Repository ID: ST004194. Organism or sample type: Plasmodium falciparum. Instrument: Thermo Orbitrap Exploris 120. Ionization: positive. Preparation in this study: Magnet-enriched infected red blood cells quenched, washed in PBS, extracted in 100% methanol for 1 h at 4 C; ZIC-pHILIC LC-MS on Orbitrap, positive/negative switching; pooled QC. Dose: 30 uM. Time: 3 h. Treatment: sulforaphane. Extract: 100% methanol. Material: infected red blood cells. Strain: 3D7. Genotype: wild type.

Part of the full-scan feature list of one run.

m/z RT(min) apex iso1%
83.060 8.86 2.3e5 -
340.246 8.88 5.8e5 44
857.379 8.88 3.6e5 -
234.097 8.88 3.4e5 -
765.228 8.88 3.2e5 -
453.376 8.88 2.9e5 -
212.106 8.88 2.5e5 -
236.149 8.88 2.4e5 -
475.872 8.89 2.2e5 -
760.537 8.91 7.7e5 -
227.170 8.91 3.7e5 -
238.099 8.91 2.4e5 -
138.055 8.92 2.1e6 10
104.053 8.92 9.9e5 -
213.123 8.92 7.9e5 -
206.102 8.92 4.1e5 -
855.100 8.92 2.9e5 -
977.543 8.92 2.3e5 -
70.065 8.94 3.9e5 -
413.276 8.94 3.3e5 -
622.531 8.94 2.7e5 -
334.161 8.95 9.2e5 -
855.351 8.95 7.8e5 -
187.102 8.95 3.1e5 -
679.481 8.95 3.0e5 -
679.473 8.97 6.1e5 -
684.281 8.97 4.4e5 -
542.428 8.97 3.6e5 -
188.105 8.97 2.5e5 -
187.126 8.97 2.2e5 -
698.526 8.98 3.6e5 -
723.218 8.98 3.3e5 -
698.545 8.98 3.1e5 -
148.097 8.98 2.4e5 -
193.134 8.98 2.4e5 -
428.098 9.00 7.8e5 -
509.097 9.00 4.4e5 -
717.468 9.00 3.1e5 -
186.112 9.00 2.9e5 -
760.090 9.00 2.6e5 -
507.089 9.01 2.6e5 -
356.077 9.03 2.0e6 13
485.089 9.03 1.5e6 27
476.329 9.03 1.0e6 13
205.118 9.03 7.9e5 -
855.476 9.03 4.8e5 -
485.162 9.03 4.3e5 -
491.300 9.03 4.3e5 -
470.096 9.03 3.6e5 -
440.098 9.03 3.4e5 -
485.178 9.03 3.4e5 -
243.565 9.03 3.1e5 -
486.090 9.03 2.8e5 -
972.231 9.04 6.8e5 38
991.214 9.04 3.8e5 47
485.050 9.04 3.3e5 -
211.064 9.04 2.6e5 -
598.418 9.04 2.3e5 -
970.234 9.06 2.3e6 -
180.031 9.06 1.6e6 -
489.121 9.06 1.0e6 -
490.114 9.06 5.0e5 -
119.052 9.06 2.9e5 -
121.281 9.06 2.5e5 -
410.087 9.08 5.5e5 -
172.133 9.08 4.6e5 -
684.683 9.09 8.6e5 -
245.059 9.09 3.3e5 -
487.091 9.09 3.0e5 -
720.320 9.09 2.2e5 -
243.063 9.11 1.1e6 -
679.481 9.11 3.4e5 -
270.145 9.11 3.2e5 -
274.103 9.11 2.6e5 -
349.274 9.11 2.4e5 -
489.111 9.12 2.3e6 -
971.229 9.12 1.7e6 -
485.149 9.12 1.3e6 -
697.211 9.12 1.2e6 -
189.074 9.12 7.8e5 -
698.202 9.12 7.5e5 -
760.645 9.12 6.0e5 -
679.550 9.12 5.5e5 -
589.167 9.12 3.7e5 -
358.073 9.12 2.8e5 -
422.087 9.12 2.4e5 -
523.076 9.14 5.2e5 -
421.121 9.14 4.5e5 -
179.035 9.14 3.5e5 -
260.197 9.14 2.8e5 -
127.073 9.14 2.6e5 -
389.812 9.14 2.2e5 -
760.537 9.15 7.3e5 -
855.224 9.15 5.1e5 -
977.542 9.15 3.7e5 -
428.206 9.17 7.4e5 -
383.218 9.17 5.2e5 -
136.079 9.17 2.7e5 -
810.133 9.18 2.9e5 -
365.207 9.18 2.7e5 -
331.254 9.20 2.4e5 -
628.436 9.20 2.3e5 -
699.206 9.21 2.5e5 -
74.060 9.21 2.2e5 -
74.096 9.23 1.2e6 -
718.190 9.23 4.9e5 26
211.180 9.23 4.8e5 -
191.103 9.23 3.0e5 -
279.101 9.23 2.6e5 -
508.105 9.24 5.8e5 -
366.133 9.24 4.4e5 -
190.107 9.24 4.4e5 -
614.181 9.24 4.2e5 -
212.104 9.24 3.8e5 -
380.149 9.24 2.9e5 -
212.088 9.26 4.3e5 -
160.097 9.27 8.8e5 -
348.773 9.27 6.6e5 -
244.093 9.27 3.1e5 -
227.114 9.30 1.2e6 -
246.091 9.30 4.0e5 -
453.376 9.30 2.6e5 -
218.113 9.30 2.3e5 -
684.482 9.32 6.5e5 -
177.087 9.32 3.8e5 -
680.477 9.32 2.2e5 -
469.142 9.33 7.7e5 22
129.102 9.33 7.7e5 -
679.550 9.33 4.2e5 -
227.182 9.33 3.5e5 -
229.182 9.33 3.2e5 -
99.055 9.33 2.5e5 -
315.159 9.33 2.4e5 -
95.060 9.35 1.0e6 -
340.273 9.35 5.6e5 39
192.123 9.36 4.0e5 -
244.079 9.36 3.2e5 -
647.172 9.39 3.3e5 -
195.123 9.39 2.7e5 -
556.237 9.39 2.5e5 -
230.114 9.39 2.4e5 -
74.096 9.41 1.2e6 -
204.087 9.41 8.1e5 -
212.088 9.41 7.3e5 -
100.112 9.41 6.7e5 -
340.246 9.41 6.7e5 42
424.187 9.41 6.5e5 -
227.168 9.41 3.8e5 -
186.076 9.41 3.5e5 -
389.812 9.41 2.8e5 -
130.083 9.41 2.7e5 -
222.097 9.41 2.5e5 -
198.089 9.42 5.3e5 -
342.177 9.42 5.1e5 -
402.144 9.42 2.4e5 -
349.275 9.42 2.3e5 -
72.081 9.44 2.1e6 -
213.095 9.44 6.7e5 17
855.601 9.44 5.9e5 -
502.312 9.44 4.3e5 -
88.076 9.46 1.2e6 -
235.080 9.46 3.9e5 -
855.099 9.46 3.4e5 -
745.256 9.47 1.0e6 49
472.252 9.47 3.2e5 -
582.423 9.47 2.8e5 -
84.081 9.49 2.1e6 -
227.677 9.49 1.2e6 -
356.255 9.49 4.6e5 -
100.076 9.49 3.4e5 -
717.313 9.49 3.3e5 -
252.144 9.49 3.2e5 -
176.128 9.50 1.8e6 11
146.081 9.50 9.9e5 -
506.225 9.50 7.6e5 -
340.241 9.50 3.1e5 -
185.128 9.50 2.3e5 -
247.129 9.52 1.6e6 -
214.102 9.52 6.1e5 -
855.227 9.52 2.9e5 -
162.076 9.52 2.7e5 -
300.278 9.52 2.4e5 -
656.253 9.52 2.3e5 -
760.646 9.53 6.4e5 -
571.309 9.53 4.8e5 -
827.265 9.53 3.6e5 -
278.123 9.53 3.1e5 -
778.541 9.53 2.8e5 -
253.130 9.55 6.9e5 -
340.273 9.55 5.9e5 -
679.550 9.55 5.1e5 -
435.332 9.55 3.2e5 -
209.165 9.56 6.9e5 -
633.263 9.56 4.5e5 -
229.182 9.56 4.1e5 -
977.685 9.56 3.3e5 -
223.075 9.56 2.7e5 -
173.136 9.59 8.2e5 -
500.297 9.59 4.1e5 -
329.174 9.59 2.7e5 -
428.178 9.61 1.0e6 17
212.089 9.61 9.2e5 -
445.165 9.61 7.4e5 -
340.246 9.61 6.5e5 -
497.337 9.61 4.1e5 -
950.711 9.61 2.9e5 -
213.095 9.62 7.1e5 -
760.200 9.62 3.7e5 -
189.123 9.62 3.6e5 -
570.423 9.62 2.8e5 -
860.858 9.62 2.6e5 93
813.547 9.62 2.4e5 -
453.360 9.64 8.3e5 26
340.272 9.64 5.1e5 -
342.265 9.64 3.1e5 -
285.743 9.64 2.8e5 -
216.123 9.64 2.7e5 -
733.256 9.65 2.0e6 42
166.089 9.65 1.7e6 -
278.117 9.65 1.1e6 -
194.118 9.65 9.9e5 -
245.186 9.65 9.0e5 -
453.323 9.65 8.6e5 -
222.112 9.65 8.0e5 -
760.758 9.65 5.2e5 -
452.322 9.65 5.1e5 -
371.265 9.65 4.4e5 -
227.168 9.65 4.1e5 -
301.151 9.65 4.1e5 -
760.870 9.65 3.4e5 -
274.092 9.67 6.1e5 -
684.382 9.67 5.3e5 -
244.129 9.67 4.4e5 -
453.316 9.67 3.6e5 -
679.463 9.67 3.3e5 -
469.339 9.67 3.1e5 -
340.750 9.67 3.0e5 -
555.179 9.67 2.8e5 -
574.095 9.68 3.1e5 -
542.141 9.68 2.4e5 -
855.224 9.70 2.5e5 147
212.106 9.70 2.4e5 -
74.096 9.71 1.2e6 -
152.057 9.71 1.1e6 -
760.537 9.71 7.1e5 -
225.132 9.71 6.3e5 -
498.281 9.71 2.4e5 -
263.132 9.73 1.4e6 -
149.128 9.73 7.0e5 -
133.133 9.73 6.8e5 -
345.095 9.73 5.7e5 -
276.728 9.73 4.1e5 -
267.120 9.73 2.5e5 -
501.114 9.74 1.6e6 -
117.068 9.76 5.3e5 -
160.097 9.76 4.7e5 -
393.311 9.76 3.7e5 -
116.068 9.79 1.2e6 -
855.351 9.79 6.0e5 -
513.126 9.79 5.7e5 -
173.092 9.81 6.2e5 -
256.104 9.81 4.3e5 -
760.200 9.81 4.2e5 -
502.118 9.81 3.8e5 -
331.254 9.81 3.8e5 -
503.110 9.81 3.0e5 -
116.076 9.81 2.9e5 -
340.278 9.81 2.8e5 -
474.104 9.81 2.7e5 -
322.107 9.81 2.4e5 -
342.239 9.82 5.6e5 -
247.058 9.82 4.0e5 -
231.134 9.82 3.5e5 -
488.297 9.82 3.3e5 -
679.481 9.82 2.6e5 -
733.246 9.82 2.6e5 -
116.073 9.84 1.0e6 -
71.069 9.84 4.1e5 -
481.246 9.84 3.7e5 -
341.764 9.85 1.6e6 -
256.082 9.85 8.7e5 -
446.261 9.85 6.9e5 -
170.092 9.85 6.4e5 -
223.634 9.85 6.3e5 30
340.273 9.85 6.2e5 43
340.747 9.85 3.1e5 -
257.067 9.85 2.8e5 -
117.077 9.85 2.6e5 -
124.039 9.85 2.3e5 -
188.201 9.87 6.1e5 -
370.172 9.87 3.3e5 -
466.188 9.87 2.4e5 -
526.874 9.87 2.2e5 -
684.482 9.88 6.6e5 -
684.281 9.90 2.5e5 -
318.130 9.90 2.4e5 -
158.096 9.90 2.3e5 -
684.683 9.91 5.4e5 -
703.500 9.91 5.3e5 -
418.291 9.93 1.0e6 25
352.147 9.93 4.5e5 -
202.217 9.93 2.7e5 -
81.045 9.94 1.4e6 -
679.542 9.94 3.4e5 -
684.582 9.96 5.6e5 -
114.091 9.96 3.3e5 -
166.089 9.97 1.9e6 -
89.071 9.97 1.2e6 -
453.327 9.97 9.4e5 -
275.160 9.97 8.9e5 -
203.103 9.97 5.0e5 -
228.173 9.97 4.5e5 -
227.183 9.97 3.9e5 -
229.182 9.97 3.8e5 -
453.376 9.97 2.6e5 -
200.176 9.99 1.7e6 -
366.133 9.99 1.3e6 -
538.218 9.99 7.9e5 24
340.249 9.99 6.6e5 -
333.169 9.99 3.0e5 -
855.350 10.00 3.8e5 -
349.118 10.00 3.7e5 -
680.013 10.00 2.2e5 -
307.212 10.02 3.3e5 -
212.106 10.02 2.4e5 -
846.384 10.02 2.4e5 -
276.196 10.03 1.4e6 -
598.211 10.03 3.6e5 -
489.267 10.05 1.8e6 31
144.102 10.05 7.6e5 -
145.097 10.05 5.3e5 -
760.646 10.05 5.0e5 -
361.208 10.05 3.6e5 -
367.136 10.05 2.6e5 -
726.576 10.05 2.4e5 -
378.151 10.05 2.2e5 -
414.162 10.07 2.7e5 -
340.242 10.07 2.6e5 -
250.051 10.08 1.1e6 -
797.251 10.08 1.0e6 -
330.073 10.08 5.4e5 -
340.272 10.10 6.0e5 36
340.249 10.10 5.9e5 -
855.475 10.10 3.4e5 -
183.084 10.11 1.7e6 -
123.044 10.11 2.3e5 -
89.107 10.11 2.2e5 -
165.055 10.13 1.8e6 12
395.215 10.13 6.2e5 24
161.092 10.13 3.7e5 -
175.108 10.13 3.7e5 -
633.180 10.13 3.7e5 -
136.076 10.14 8.3e5 -
290.135 10.14 7.9e5 -
406.132 10.14 7.2e5 -
340.246 10.14 6.7e5 -
798.254 10.14 4.5e5 -
413.790 10.14 4.5e5 -
314.085 10.14 4.4e5 -
617.220 10.14 2.9e5 -
74.096 10.16 1.5e6 -
146.980 10.16 9.9e5 -
457.269 10.16 6.8e5 -
453.370 10.16 5.7e5 -
428.276 10.16 4.2e5 -
343.307 10.16 3.3e5 -
213.178 10.16 3.2e5 -
464.334 10.16 3.2e5 -
270.120 10.16 3.2e5 -
565.224 10.16 2.9e5 -
227.185 10.16 2.7e5 -
279.093 10.16 2.5e5 -
246.181 10.17 1.8e6 14
274.092 10.17 8.6e5 -
244.085 10.17 3.5e5 -
473.177 10.17 2.8e5 -
684.783 10.17 2.6e5 -
340.273 10.19 5.6e5 48
384.150 10.19 4.2e5 -
470.261 10.19 2.5e5 -
166.089 10.20 2.1e6 -
393.169 10.20 5.0e5 -
215.175 10.20 4.5e5 -
86.071 10.20 3.4e5 -
632.289 10.20 3.0e5 -
429.208 10.20 2.9e5 -
235.634 10.20 2.4e5 -
193.118 10.22 1.1e6 -
377.141 10.22 4.0e5 -
227.168 10.22 4.0e5 -
103.123 10.22 3.3e5 -
340.747 10.22 2.7e5 -
435.333 10.22 2.3e5 -
430.722 10.23 3.5e5 -
313.114 10.23 3.4e5 -
227.169 10.23 2.6e5 -
344.291 10.23 2.5e5 -
73.903 10.26 5.8e5 -
760.538 10.28 5.9e5 -
1011.180 10.28 5.1e5 -
